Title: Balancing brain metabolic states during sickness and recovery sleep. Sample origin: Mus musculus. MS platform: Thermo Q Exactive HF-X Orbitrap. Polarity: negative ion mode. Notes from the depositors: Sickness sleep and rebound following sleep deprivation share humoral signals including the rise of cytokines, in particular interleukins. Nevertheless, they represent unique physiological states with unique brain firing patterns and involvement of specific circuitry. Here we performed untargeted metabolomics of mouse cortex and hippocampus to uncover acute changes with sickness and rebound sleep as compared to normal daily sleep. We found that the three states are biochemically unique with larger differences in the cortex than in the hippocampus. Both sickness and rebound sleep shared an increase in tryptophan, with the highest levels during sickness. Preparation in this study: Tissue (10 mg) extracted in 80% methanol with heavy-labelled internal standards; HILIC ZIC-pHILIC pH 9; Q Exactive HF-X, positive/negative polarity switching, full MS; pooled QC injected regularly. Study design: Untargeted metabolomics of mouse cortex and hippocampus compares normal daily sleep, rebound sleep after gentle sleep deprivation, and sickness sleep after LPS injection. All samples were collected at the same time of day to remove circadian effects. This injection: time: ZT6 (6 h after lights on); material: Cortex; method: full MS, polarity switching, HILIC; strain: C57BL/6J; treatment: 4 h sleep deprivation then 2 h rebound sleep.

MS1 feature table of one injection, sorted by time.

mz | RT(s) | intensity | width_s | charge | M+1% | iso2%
678.0909 | 953 | 3.1e5 | 7 | - | - | -
101.0606 | 954 | 4.2e6 | 20 | - | - | -
426.8491 | 954 | 2.6e6 | 13 | - | - | -
373.8670 | 954 | 2.5e6 | 15 | - | - | -
446.8455 | 954 | 2.2e6 | 12 | 1 | 6 | -
340.8811 | 954 | 2.0e6 | 13 | - | - | -
206.9497 | 954 | 1.8e6 | 6 | - | - | -
631.7741 | 954 | 6.8e5 | 12 | - | - | -
770.7249 | 954 | 5.6e5 | 10 | - | - | -
532.8137 | 954 | 5.2e5 | 12 | - | - | -
600.7867 | 954 | 4.3e5 | 11 | - | - | -
612.1171 | 954 | 3.3e5 | 6 | - | - | -
735.4032 | 954 | 3.2e5 | 8 | - | - | -
394.3649 | 954 | 3.1e5 | 11 | 2 | 54 | -
479.8314 | 955 | 2.0e6 | 12 | 1 | 8 | -
287.8991 | 955 | 6.1e5 | 15 | - | - | -
717.7424 | 955 | 4.9e5 | 11 | - | - | -
647.4391 | 955 | 4.8e5 | 10 | - | - | -
627.7875 | 955 | 3.8e5 | 11 | - | - | -
660.7696 | 955 | 3.1e5 | 10 | - | - | -
393.8632 | 956 | 3.1e6 | 12 | 1 | 6 | -
521.8226 | 956 | 9.8e5 | 13 | - | - | -
691.7607 | 956 | 9.7e5 | 10 | - | - | -
401.3694 | 956 | 4.8e5 | 10 | - | - | -
797.7255 | 956 | 4.4e5 | 10 | - | - | -
638.7785 | 958 | 1.2e6 | 11 | 1 | 13 | -
630.1182 | 958 | 3.6e5 | 8 | - | - | -
753.4038 | 958 | 3.5e5 | 9 | - | - | -
771.4042 | 958 | 3.2e5 | 9 | 3 | 168 | -
236.9310 | 959 | 3.3e6 | 20 | - | - | -
612.7965 | 959 | 2.4e6 | 10 | 1 | 9 | -
298.9053 | 959 | 1.6e6 | 19 | - | - | -
585.7960 | 959 | 1.6e6 | 11 | 1 | 10 | -
579.8107 | 959 | 1.4e6 | 10 | - | - | -
718.7618 | 959 | 1.3e6 | 8 | - | - | -
559.8143 | 959 | 1.3e6 | 10 | - | - | -
665.7790 | 959 | 1.2e6 | 8 | - | - | -
280.9207 | 959 | 9.6e5 | 20 | - | - | -
605.7924 | 959 | 9.5e5 | 12 | - | - | -
632.7928 | 959 | 8.3e5 | 10 | - | - | -
202.9524 | 959 | 8.2e5 | 10 | - | - | -
499.8276 | 959 | 7.6e5 | 12 | - | - | -
314.8997 | 959 | 6.3e5 | 9 | - | - | -
368.3834 | 959 | 5.3e5 | 9 | 2 | 40 | -
764.7391 | 959 | 5.1e5 | 9 | - | - | -
700.7614 | 959 | 4.8e5 | 9 | - | - | -
791.7401 | 959 | 4.7e5 | 7 | - | - | -
749.4137 | 959 | 4.6e5 | 7 | - | - | -
665.4398 | 959 | 4.2e5 | 9 | - | - | -
714.0916 | 959 | 4.2e5 | 8 | - | - | -
736.0829 | 959 | 3.5e5 | 10 | - | - | -
930.6905 | 959 | 3.5e5 | 9 | - | - | -
246.9422 | 959 | 3.4e5 | 9 | - | - | -
643.4489 | 959 | 3.4e5 | 8 | - | - | -
190.9548 | 959 | 3.2e5 | 11 | - | - | -
140.9780 | 960 | 4.8e6 | 11 | - | - | -
218.9204 | 960 | 4.3e6 | 17 | - | - | -
440.8601 | 960 | 4.0e6 | 11 | 1 | 6 | -
206.9497 | 960 | 3.7e6 | 9 | - | - | -
80.0117 | 960 | 3.6e6 | 13 | - | - | -
506.8318 | 960 | 2.2e6 | 11 | 1 | 7 | -
145.9833 | 960 | 1.8e6 | 11 | - | - | -
312.9140 | 960 | 1.5e6 | 11 | - | - | -
824.7265 | 960 | 1.1e6 | 9 | - | - | -
552.8101 | 960 | 1.1e6 | 12 | - | - | -
546.8246 | 960 | 9.5e5 | 10 | - | - | -
685.7751 | 960 | 9.2e5 | 9 | 1 | 17 | -
658.7754 | 960 | 8.6e5 | 17 | - | - | -
711.7570 | 960 | 7.3e5 | 11 | - | - | -
744.7433 | 960 | 6.5e5 | 11 | - | - | -
453.8499 | 960 | 6.4e5 | 10 | - | - | -
484.8499 | 960 | 5.3e5 | 10 | - | - | -
738.7578 | 960 | 5.2e5 | 9 | - | - | -
348.3872 | 960 | 4.6e5 | 12 | - | - | -
526.8283 | 960 | 3.9e5 | 10 | - | - | -
678.7702 | 960 | 3.2e5 | 9 | - | - | -
817.7211 | 960 | 3.2e5 | 9 | - | - | -
272.9215 | 961 | 1.6e6 | 11 | - | - | -
234.9170 | 961 | 3.7e5 | 15 | - | - | -
356.9038 | 961 | 3.4e5 | 12 | - | - | -
250.9396 | 961 | 3.0e5 | 9 | - | - | -
160.9492 | 962 | 1.5e6 | 3 | - | - | -
124.0014 | 962 | 1.0e6 | 15 | - | - | -
302.9027 | 962 | 4.4e5 | 20 | - | - | -
106.0409 | 962 | 4.4e5 | 9 | - | - | -
673.7655 | 962 | 4.0e5 | 6 | - | - | -
228.9573 | 962 | 3.5e5 | 15 | - | - | -
726.7475 | 962 | 3.1e5 | 7 | - | - | -
640.7799 | 962 | 3.0e5 | 6 | - | - | -
408.8546 | 963 | 1.8e6 | 7 | - | - | -
375.8687 | 963 | 1.2e6 | 7 | - | - | -
593.7832 | 963 | 6.9e5 | 7 | - | - | -
587.7977 | 963 | 6.3e5 | 6 | - | - | -
620.7835 | 963 | 6.3e5 | 6 | - | - | -
693.7622 | 963 | 5.8e5 | 6 | - | - | -
560.7972 | 963 | 4.2e5 | 6 | - | - | -
613.7790 | 963 | 4.0e5 | 6 | - | - | -
529.8099 | 963 | 3.5e5 | 4 | - | - | -
752.7299 | 963 | 3.4e5 | 6 | - | - | -
460.8178 | 963 | 3.4e5 | 6 | - | - | -
699.7477 | 963 | 3.2e5 | 6 | - | - | -
461.8370 | 963 | 3.2e5 | 7 | - | - | -
416.8417 | 964 | 3.6e6 | 6 | - | - | -
143.1076 | 964 | 3.6e6 | 10 | - | - | -
78.9590 | 964 | 3.0e6 | 8 | - | - | -
355.8725 | 964 | 1.5e6 | 7 | - | - | -
212.9123 | 964 | 1.4e6 | 4 | - | - | -
456.8342 | 964 | 1.3e6 | 7 | - | - | -
487.8184 | 964 | 1.0e6 | 6 | - | - | -
434.8361 | 964 | 9.6e5 | 7 | - | - | -
401.8503 | 964 | 9.0e5 | 6 | - | - | -
454.8326 | 964 | 8.4e5 | 6 | - | - | -
72.9696 | 964 | 8.3e5 | 3 | - | - | -
628.7708 | 964 | 8.3e5 | 4 | - | - | -
522.8060 | 964 | 8.2e5 | 6 | - | - | -
381.8540 | 964 | 7.9e5 | 7 | - | - | -
552.7874 | 964 | 4.3e5 | 6 | - | - | -
562.7983 | 964 | 4.3e5 | 6 | - | - | -
734.7349 | 964 | 3.4e5 | 4 | - | - | -
310.8774 | 965 | 4.6e6 | 7 | 1 | 4 | 6
87.0450 | 965 | 3.3e6 | 10 | - | - | -
350.8699 | 965 | 3.3e6 | 7 | - | - | -
363.8596 | 965 | 7.7e5 | 6 | - | - | -
380.8511 | 965 | 7.4e5 | 7 | - | - | -
462.8196 | 965 | 6.8e5 | 4 | - | - | -
409.8373 | 965 | 6.2e5 | 6 | - | - | -
446.8229 | 965 | 6.2e5 | 6 | - | - | -
442.8231 | 965 | 5.8e5 | 6 | - | - | -
486.8153 | 965 | 4.8e5 | 6 | - | - | -
284.8980 | 965 | 4.5e5 | 6 | - | - | -
389.8411 | 965 | 3.3e5 | 4 | - | - | -
260.8795 | 967 | 4.8e6 | 5 | - | - | -
178.9339 | 967 | 4.6e6 | 8 | - | - | -
121.0294 | 967 | 4.0e6 | 23 | - | - | -
432.8155 | 967 | 2.4e6 | 5 | - | - | -
366.8437 | 967 | 2.2e6 | 6 | - | - | -
112.0515 | 967 | 2.2e6 | 11 | - | - | -
274.8870 | 967 | 1.6e6 | 7 | - | - | -
156.9517 | 967 | 9.6e5 | 5 | - | - | -
472.8080 | 967 | 8.8e5 | 6 | - | - | -
424.8288 | 967 | 8.5e5 | 4 | - | - | -
340.8584 | 967 | 6.6e5 | 6 | - | - | -
288.8955 | 967 | 5.8e5 | 7 | - | - | -
538.7799 | 967 | 5.6e5 | 4 | - | - | -
462.7969 | 967 | 4.6e5 | 6 | - | - | -
174.9379 | 967 | 3.9e5 | 8 | - | - | -
314.8795 | 967 | 3.7e5 | 7 | - | - | -
502.7897 | 967 | 3.2e5 | 5 | - | - | -
72.9696 | 968 | 3.1e6 | 3 | - | - | -
326.8513 | 968 | 3.1e6 | 6 | 1 | 4 | 16
448.7896 | 968 | 1.4e6 | 5 | - | - | -
488.7821 | 968 | 5.9e5 | 5 | - | - | -
396.8248 | 968 | 5.0e5 | 5 | - | - | -
252.9049 | 968 | 4.7e5 | 8 | - | - | -
570.7279 | 968 | 3.7e5 | 5 | - | - | -
342.8251 | 969 | 3.2e6 | 6 | - | - | -
200.9418 | 969 | 1.9e6 | 9 | - | - | -
234.8944 | 969 | 1.8e6 | 9 | - | - | -
382.8177 | 969 | 1.8e6 | 6 | - | - | -
464.7633 | 969 | 1.3e6 | 5 | - | - | -
262.8776 | 969 | 7.6e5 | 7 | - | - | -
304.8693 | 969 | 5.8e5 | 7 | - | - | -
244.9315 | 969 | 5.8e5 | 10 | - | - | -
356.8324 | 969 | 5.7e5 | 6 | - | - | -
296.8946 | 969 | 5.6e5 | 8 | - | - | -
412.7989 | 969 | 4.3e5 | 6 | - | - | -
520.7301 | 969 | 4.0e5 | 5 | - | - | -
478.7706 | 969 | 3.1e5 | 5 | - | - | -
238.8591 | 970 | 2.7e6 | 3 | - | - | -
398.7915 | 970 | 1.5e6 | 6 | - | - | -
290.8608 | 970 | 1.3e6 | 8 | - | - | -
480.7374 | 970 | 1.2e6 | 6 | - | - | -
156.9518 | 970 | 9.9e5 | 4 | - | - | -
161.9573 | 970 | 7.9e5 | 9 | - | - | -
140.9395 | 970 | 6.7e5 | 10 | - | - | -
344.8233 | 970 | 6.2e5 | 6 | - | - | -
372.8063 | 970 | 5.1e5 | 8 | - | - | -
334.8507 | 970 | 4.7e5 | 7 | - | - | -
400.7897 | 970 | 4.2e5 | 6 | - | - | -
602.6759 | 970 | 3.9e5 | 4 | - | - | -
482.7352 | 970 | 3.8e5 | 6 | - | - | -
116.9694 | 970 | 3.7e5 | 4 | - | - | -
320.8432 | 971 | 1.9e6 | 9 | - | - | -
194.9078 | 971 | 1.1e6 | 9 | - | - | -
282.8874 | 971 | 6.1e5 | 8 | - | - | -
322.8413 | 971 | 4.1e5 | 8 | - | - | -
536.7042 | 971 | 4.0e5 | 6 | - | - | -
358.7992 | 972 | 4.1e6 | 8 | 1 | 2 | 25
129.0919 | 972 | 2.5e6 | 21 | - | - | -
414.7656 | 972 | 1.9e6 | 8 | - | - | -
496.7114 | 972 | 1.5e6 | 9 | - | - | -
278.8515 | 972 | 1.3e6 | 8 | - | - | -
416.7636 | 972 | 6.9e5 | 9 | - | - | -
498.7094 | 972 | 6.8e5 | 9 | - | - | -
552.6780 | 972 | 6.0e5 | 8 | - | - | -
634.6242 | 972 | 5.5e5 | 9 | - | - | -
420.7995 | 972 | 5.5e5 | 8 | - | - | -
116.9494 | 972 | 5.0e5 | 4 | - | - | -
428.7727 | 972 | 4.7e5 | 8 | - | - | -
116.9699 | 972 | 4.4e5 | 3 | - | - | -
458.7555 | 972 | 4.0e5 | 8 | - | - | -
510.7187 | 972 | 3.5e5 | 7 | - | - | -
174.9383 | 972 | 3.3e5 | 7 | - | - | -
548.6744 | 972 | 3.2e5 | 4 | - | - | -
382.8436 | 972 | 3.1e5 | 6 | - | - | -
101.0606 | 973 | 3.7e6 | 3 | - | - | -
596.6680 | 973 | 4.1e5 | 9 | - | - | -
160.9330 | 973 | 4.0e5 | 7 | - | - | -
95.9799 | 973 | 3.4e5 | 6 | - | - | -
436.7734 | 976 | 2.6e6 | 11 | 1 | 5 | 39
119.0015 | 976 | 1.3e6 | 11 | - | - | -
74.9677 | 976 | 9.0e5 | 8 | - | - | -
536.7299 | 976 | 7.3e5 | 11 | - | - | -
340.8134 | 976 | 3.0e5 | 10 | - | - | -
250.8683 | 977 | 4.1e6 | 23 | - | - | -
216.9156 | 977 | 3.3e6 | 12 | - | - | -
512.6852 | 977 | 3.3e6 | 12 | - | - | -
298.8613 | 977 | 3.2e6 | 11 | 1 | 3 | 23
177.9312 | 977 | 2.6e6 | 13 | - | - | -
306.8347 | 977 | 2.1e6 | 20 | - | - | -
312.8687 | 977 | 1.8e6 | 23 | - | - | -
514.6831 | 977 | 1.6e6 | 12 | - | - | -
254.8716 | 977 | 1.4e6 | 12 | - | - | -
398.8175 | 977 | 1.3e6 | 12 | - | - | -
210.8818 | 977 | 1.1e6 | 10 | - | - | -
360.8618 | 977 | 8.5e5 | 12 | - | - | -
183.9652 | 977 | 7.8e5 | 13 | - | - | -
172.9258 | 977 | 7.8e5 | 13 | - | - | -
650.5981 | 977 | 7.7e5 | 12 | 1 | 18 | -
240.8572 | 977 | 7.6e5 | 12 | - | - | -
568.6521 | 977 | 7.1e5 | 12 | - | - | -
242.8948 | 977 | 5.8e5 | 12 | - | - | -
614.6398 | 977 | 5.3e5 | 12 | - | - | -
308.8328 | 977 | 5.2e5 | 21 | - | - | -
450.7808 | 977 | 5.1e5 | 20 | - | - | -
218.9138 | 977 | 5.0e5 | 12 | - | - | -
516.6812 | 977 | 4.2e5 | 10 | - | - | -
179.9294 | 977 | 4.2e5 | 11 | - | - | -
378.7693 | 977 | 4.2e5 | 11 | - | - | -
268.8788 | 977 | 4.0e5 | 21 | - | - | -
296.8235 | 977 | 3.8e5 | 12 | - | - | -
412.8249 | 977 | 3.8e5 | 20 | - | - | -
400.8156 | 977 | 3.6e5 | 11 | - | - | -
498.7739 | 977 | 3.5e5 | 12 | - | - | -
256.8697 | 977 | 3.3e5 | 9 | - | - | -
430.7394 | 978 | 4.3e6 | 11 | 1 | 4 | 42
350.8245 | 978 | 1.4e6 | 20 | - | - | -
474.7293 | 978 | 1.2e6 | 11 | - | - | -
612.6419 | 978 | 9.8e5 | 12 | - | - | -
476.7271 | 978 | 4.8e5 | 11 | - | - | -
636.6865 | 978 | 4.3e5 | 10 | - | - | -
570.6501 | 978 | 4.3e5 | 12 | - | - | -
538.7276 | 978 | 3.6e5 | 10 | - | - | -
144.9543 | 978 | 3.4e5 | 13 | - | - | -
143.1076 | 979 | 3.3e6 | 8 | - | - | -
388.7804 | 979 | 1.3e6 | 20 | - | - | -
252.8665 | 979 | 5.0e5 | 25 | - | - | -
574.6859 | 979 | 4.2e5 | 12 | 1 | 53 | -
674.6428 | 979 | 3.8e5 | 11 | - | - | -
95.9800 | 979 | 3.5e5 | 6 | - | - | -
362.8013 | 979 | 3.4e5 | 19 | - | - | -
446.7449 | 979 | 3.0e5 | 18 | - | - | -
112.0515 | 980 | 2.6e6 | 13 | 1 | 6 | -
652.5961 | 980 | 5.3e5 | 12 | - | - | -
160.9461 | 980 | 4.3e5 | 17 | - | - | -
93.0345 | 981 | 4.1e6 | 11 | - | - | -
78.9590 | 981 | 2.9e6 | 7 | - | - | -
390.7786 | 981 | 4.1e5 | 20 | - | - | -
352.8227 | 981 | 3.1e5 | 21 | - | - | -
94.9805 | 982 | 4.8e6 | 7 | - | - | -
134.0471 | 982 | 1.9e6 | 79 | - | - | -
89.0243 | 982 | 1.5e6 | 24 | - | - | -
488.7368 | 982 | 4.4e5 | 19 | - | - | -
116.9620 | 982 | 3.4e5 | 8 | - | - | -
84.0090 | 983 | 1.5e6 | 5 | - | - | -
526.6926 | 983 | 7.0e5 | 17 | - | - | -
94.9902 | 985 | 2.5e6 | 21 | - | - | -
444.7468 | 985 | 6.5e5 | 20 | - | - | -
564.6487 | 985 | 5.0e5 | 17 | - | - | -
626.6492 | 985 | 3.6e5 | 14 | - | - | -
102.0559 | 987 | 8.3e5 | 88 | - | - | -
174.9521 | 987 | 4.7e5 | 16 | - | - | -
84.0090 | 988 | 1.4e6 | 5 | - | - | -
540.7002 | 989 | 5.4e5 | 8 | 1 | 14 | 21
428.7729 | 989 | 3.2e5 | 9 | - | - | -
78.9590 | 990 | 2.8e6 | 7 | - | - | -
179.0560 | 990 | 1.1e6 | 10 | - | - | -
502.7443 | 990 | 8.7e5 | 8 | 1 | 21 | 32
129.0920 | 991 | 2.4e6 | 7 | - | - | -
94.9901 | 991 | 1.9e6 | 6 | - | - | -
464.7881 | 991 | 1.6e6 | 9 | 1 | 9 | 21
174.9524 | 991 | 7.9e5 | 18 | - | - | -
290.8609 | 991 | 7.5e5 | 11 | - | - | -
174.9751 | 991 | 7.1e5 | 23 | - | - | -
486.7703 | 991 | 5.6e5 | 8 | - | - | -
678.7086 | 991 | 4.7e5 | 8 | - | - | -
372.8065 | 991 | 3.7e5 | 10 | - | - | -
524.7262 | 991 | 3.2e5 | 7 | - | - | -
716.6648 | 991 | 3.1e5 | 7 | - | - | -
115.0763 | 992 | 4.8e6 | 23 | - | - | -
101.0607 | 992 | 4.3e6 | 20 | - | - | -
219.1753 | 992 | 4.2e6 | 53 | - | - | -
138.0196 | 992 | 3.6e6 | 8 | - | - | -
426.8321 | 992 | 1.8e6 | 11 | - | - | -
174.0407 | 992 | 1.7e6 | 44 | - | - | -
84.0090 | 992 | 1.5e6 | 11 | - | - | -
640.7529 | 992 | 5.8e5 | 8 | - | - | -
700.6909 | 992 | 3.2e5 | 7 | - | - | -
196.9385 | 994 | 2.5e6 | 7 | - | - | -
448.8143 | 994 | 9.7e5 | 11 | - | - | -
234.8944 | 994 | 7.1e5 | 25 | - | - | -
662.7350 | 994 | 3.0e5 | 10 | - | - | -
93.0345 | 995 | 4.3e6 | 14 | - | - | -
78.9590 | 995 | 2.8e6 | 5 | - | - | -
602.7967 | 995 | 8.7e5 | 17 | - | - | -
174.0407 | 996 | 2.0e6 | 14 | - | - | -
101.0607 | 998 | 4.0e6 | 6 | - | - | -
196.9384 | 998 | 3.3e6 | 5 | - | - | -
388.8764 | 998 | 2.1e6 | 37 | - | - | -
179.0559 | 998 | 1.2e6 | 21 | - | - | -
624.7788 | 998 | 3.9e5 | 18 | - | - | -
176.9606 | 999 | 1.5e6 | 15 | - | - | -
410.8583 | 1000 | 1.1e6 | 30 | - | - | -
174.9749 | 1000 | 8.4e5 | 18 | - | - | -
94.9805 | 1002 | 4.6e6 | 27 | - | - | -
93.0345 | 1002 | 4.3e6 | 7 | - | - | -
101.0606 | 1002 | 4.1e6 | 5 | - | - | -
219.1752 | 1002 | 4.1e6 | 9 | - | - | -
96.9695 | 1002 | 2.2e6 | 15 | - | - | -
564.8405 | 1002 | 1.7e6 | 51 | - | - | -
78.9590 | 1003 | 3.3e6 | 8 | - | - | -
171.1390 | 1003 | 1.5e6 | 8 | - | - | -
174.9609 | 1003 | 8.1e5 | 39 | - | - | -
191.0196 | 1003 | 5.1e5 | 153 | - | - | -
138.0195 | 1004 | 3.6e6 | 12 | - | - | -
73.0294 | 1004 | 3.0e6 | 48 | - | - | -
129.0920 | 1004 | 2.4e6 | 12 | - | - | -
93.0012 | 1004 | 9.7e5 | 69 | - | - | -
174.9368 | 1004 | 7.3e5 | 18 | - | - | -
570.8484 | 1004 | 3.8e5 | 71 | - | - | -
740.8055 | 1004 | 3.3e5 | 51 | - | - | -
196.9385 | 1005 | 3.8e6 | 11 | - | - | -
112.0515 | 1005 | 2.5e6 | 9 | - | - | -
94.9903 | 1005 | 2.5e6 | 16 | - | - | -
586.8226 | 1005 | 8.9e5 | 34 | - | - | -
116.9284 | 1005 | 5.6e5 | 151 | - | - | -
174.9520 | 1006 | 9.7e5 | 18 | - | - | -
89.0243 | 1007 | 1.3e6 | 16 | - | - | -
115.0402 | 1008 | 8.0e5 | 10 | - | - | -
73.0294 | 1009 | 2.9e6 | 7 | - | - | -
174.9524 | 1009 | 1.0e6 | 26 | - | - | -
394.8842 | 1009 | 5.3e5 | 46 | - | - | -
93.0345 | 1011 | 4.5e6 | 12 | - | - | -
219.1753 | 1011 | 4.3e6 | 9 | - | - | -
87.0451 | 1011 | 3.4e6 | 20 | - | - | -
78.9590 | 1011 | 3.2e6 | 10 | - | - | -
174.9365 | 1012 | 5.3e5 | 7 | - | - | -
174.9395 | 1013 | 5.4e5 | 6 | - | - | -
196.9385 | 1014 | 3.3e6 | 32 | - | - | -
129.0920 | 1014 | 2.4e6 | 12 | - | - | -
175.9598 | 1014 | 1.4e6 | 153 | - | - | -
176.9606 | 1014 | 1.4e6 | 11 | - | - | -
143.1076 | 1015 | 3.7e6 | 6 | - | - | -
96.9695 | 1015 | 2.1e6 | 7 | - | - | -
93.0012 | 1015 | 9.6e5 | 8 | - | - | -
158.1265 | 1015 | 5.0e5 | 493 | - | - | -
138.0195 | 1016 | 3.7e6 | 16 | - | - | -
121.0294 | 1017 | 4.1e6 | 27 | - | - | -
372.9022 | 1018 | 2.4e6 | 139 | - | - | -
548.8664 | 1020 | 1.8e6 | 143 | - | - | -
87.0451 | 1021 | 3.2e6 | 5 | - | - | -
78.9590 | 1021 | 3.1e6 | 6 | - | - | -
151.0399 | 1021 | 6.9e5 | 275 | - | - | -
93.0345 | 1022 | 4.5e6 | 23 | - | - | -
219.1753 | 1022 | 4.2e6 | 11 | - | - | -
129.0920 | 1022 | 2.5e6 | 5 | - | - | -
158.9502 | 1023 | 3.6e5 | 149 | - | - | -
157.1232 | 1025 | 4.7e6 | 53 | - | - | -
101.0607 | 1025 | 4.5e6 | 15 | - | - | -
138.0195 | 1025 | 3.5e6 | 11 | - | - | -
129.0919 | 1025 | 2.5e6 | 7 | - | - | -
176.9358 | 1025 | 4.2e5 | 148 | - | - | -
724.8327 | 1025 | 3.8e5 | 113 | - | - | -
87.0450 | 1026 | 3.4e6 | 27 | - | - | -
78.9590 | 1026 | 3.2e6 | 16 | - | - | -
166.9935 | 1026 | 1.3e6 | 121 | - | - | -
174.9750 | 1026 | 7.9e5 | 17 | - | - | -
171.1390 | 1029 | 1.6e6 | 11 | - | - | -
115.0763 | 1032 | 4.9e6 | 19 | - | - | -
84.0090 | 1033 | 1.5e6 | 23 | - | - | -
212.9124 | 1034 | 2.6e6 | 6 | - | - | -
121.0293 | 1035 | 4.0e6 | 8 | - | - | -
112.0515 | 1035 | 2.5e6 | 30 | - | - | -
179.0559 | 1035 | 1.2e6 | 10 | - | - | -
174.9522 | 1035 | 9.5e5 | 30 | - | - | -
174.9762 | 1035 | 7.3e5 | 9 | - | - | -
109.0405 | 1035 | 5.7e5 | 48 | - | - | -
143.1076 | 1036 | 3.4e6 | 11 | - | - | -
94.9805 | 1038 | 4.6e6 | 6 | - | - | -
138.0195 | 1038 | 3.4e6 | 6 | - | - | -
